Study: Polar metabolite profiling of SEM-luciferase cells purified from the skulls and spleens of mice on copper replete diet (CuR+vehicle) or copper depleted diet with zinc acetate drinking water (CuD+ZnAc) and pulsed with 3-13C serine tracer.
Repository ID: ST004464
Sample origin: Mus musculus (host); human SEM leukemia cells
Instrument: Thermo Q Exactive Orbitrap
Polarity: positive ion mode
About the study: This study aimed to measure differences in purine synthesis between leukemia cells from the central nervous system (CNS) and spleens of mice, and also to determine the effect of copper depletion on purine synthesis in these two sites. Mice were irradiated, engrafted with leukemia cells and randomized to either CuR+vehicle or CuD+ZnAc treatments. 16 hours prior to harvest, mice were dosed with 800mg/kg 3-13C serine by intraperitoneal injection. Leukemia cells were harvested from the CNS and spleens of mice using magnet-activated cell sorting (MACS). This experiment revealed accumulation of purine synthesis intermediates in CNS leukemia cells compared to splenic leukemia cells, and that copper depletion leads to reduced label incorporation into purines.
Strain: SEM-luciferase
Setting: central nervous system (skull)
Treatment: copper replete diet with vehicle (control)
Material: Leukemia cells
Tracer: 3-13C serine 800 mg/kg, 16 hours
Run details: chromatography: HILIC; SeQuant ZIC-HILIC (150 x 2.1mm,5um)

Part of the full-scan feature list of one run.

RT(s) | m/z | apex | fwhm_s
638 | 152.056 | 3.7e6 | 14
638 | 386.028 | 1.9e6 | 14
644 | 104.107 | 4.0e7 | 7
644 | 88.112 | 5.4e6 | 18
644 | 177.050 | 2.1e6 | 13
644 | 205.116 | 2.0e6 | 13
644 | 134.044 | 1.7e6 | 13
648 | 375.095 | 1.6e7 | 15
652 | 104.107 | 2.8e7 | 7
655 | 74.096 | 5.9e6 | 75
657 | 277.094 | 3.9e6 | 12
658 | 617.914 | 1.7e6 | 25
659 | 136.061 | 5.2e6 | 13
662 | 242.636 | 3.4e6 | 16
663 | 404.003 | 1.5e7 | 15
663 | 74.096 | 6.5e6 | 47
663 | 88.112 | 5.1e6 | 43
679 | 238.033 | 2.9e6 | 13
680 | 746.065 | 4.5e6 | 13
680 | 268.096 | 3.5e6 | 269
680 | 710.331 | 2.0e6 | 39
681 | 175.143 | 5.1e6 | 16
681 | 262.043 | 1.9e6 | 120
686 | 203.148 | 4.3e7 | 18
686 | 590.055 | 1.8e6 | 14
692 | 613.125 | 1.3e7 | 13
693 | 710.044 | 3.9e6 | 39
693 | 621.410 | 1.8e6 | 34
694 | 709.901 | 3.7e6 | 36
695 | 709.758 | 2.8e6 | 39
695 | 710.188 | 2.6e6 | 39
695 | 621.535 | 1.8e6 | 15
696 | 506.925 | 4.7e6 | 15
697 | 484.946 | 4.2e7 | 14
697 | 501.972 | 3.2e7 | 14
703 | 444.006 | 1.9e7 | 14
704 | 88.112 | 4.6e6 | 16
707 | 74.096 | 5.2e6 | 10
714 | 215.014 | 3.4e6 | 13
715 | 365.030 | 5.2e6 | 12
715 | 828.058 | 1.7e6 | 55
716 | 361.023 | 1.8e6 | 22
716 | 828.226 | 1.7e6 | 57
717 | 483.962 | 2.4e7 | 15
717 | 340.987 | 2.0e6 | 20
720 | 606.050 | 2.6e6 | 14
720 | 505.942 | 1.9e6 | 16
734 | 464.052 | 8.7e6 | 12
734 | 306.081 | 2.9e6 | 12
740 | 189.159 | 6.0e6 | 23
741 | 369.231 | 1.9e6 | 26
746 | 424.079 | 2.1e6 | 12
752 | 74.096 | 5.7e6 | 76
756 | 191.138 | 5.3e6 | 20
758 | 116.070 | 8.4e6 | 27
758 | 133.097 | 5.8e6 | 24
758 | 545.946 | 2.1e6 | 16
758 | 115.086 | 1.9e6 | 26
760 | 523.964 | 2.3e7 | 14
767 | 250.032 | 2.1e6 | 16
770 | 189.134 | 2.3e6 | 22
784 | 161.128 | 5.2e6 | 21
786 | 455.055 | 2.7e6 | 11
796 | 136.061 | 2.6e6 | 18
813 | 130.086 | 4.5e6 | 5
814 | 344.042 | 2.8e7 | 13
814 | 665.094 | 9.2e6 | 9
814 | 367.115 | 7.8e6 | 10
814 | 360.016 | 5.0e6 | 12
814 | 380.110 | 1.7e6 | 9
815 | 276.062 | 2.6e6 | 12
816 | 194.044 | 2.0e6 | 13
817 | 322.063 | 7.7e7 | 12
817 | 304.054 | 7.5e6 | 12
817 | 246.175 | 5.2e6 | 22
817 | 212.053 | 1.7e6 | 13
817 | 286.046 | 1.7e6 | 13
818 | 102.127 | 4.4e6 | 23
818 | 468.153 | 4.2e6 | 9
825 | 147.112 | 8.0e7 | 20
825 | 84.080 | 2.4e6 | 21
826 | 130.086 | 2.3e7 | 21
826 | 148.115 | 5.4e6 | 20
826 | 155.126 | 3.7e6 | 20
826 | 137.103 | 1.7e6 | 20
830 | 188.175 | 4.8e6 | 51
832 | 88.112 | 2.5e6 | 34
833 | 136.061 | 2.5e6 | 40
850 | 102.127 | 4.3e6 | 14
852 | 136.061 | 2.5e6 | 13
857 | 175.118 | 1.4e8 | 28
860 | 88.112 | 2.4e6 | 7
861 | 185.126 | 1.7e7 | 27
861 | 176.115 | 2.0e6 | 28
882 | 189.134 | 4.8e6 | 26
913 | 74.096 | 6.1e6 | 9
918 | 74.096 | 6.1e6 | 5
943 | 136.061 | 2.2e6 | 158
958 | 74.096 | 6.7e6 | 41
966 | 74.096 | 6.5e6 | 8
972 | 74.096 | 6.4e6 | 12
973 | 338.328 | 1.9e6 | 108
1006 | 74.096 | 5.5e6 | 9
1034 | 74.096 | 5.1e6 | 6
1035 | 128.953 | 2.9e6 | 21
1040 | 74.096 | 4.9e6 | 6
1047 | 128.953 | 3.7e6 | 11
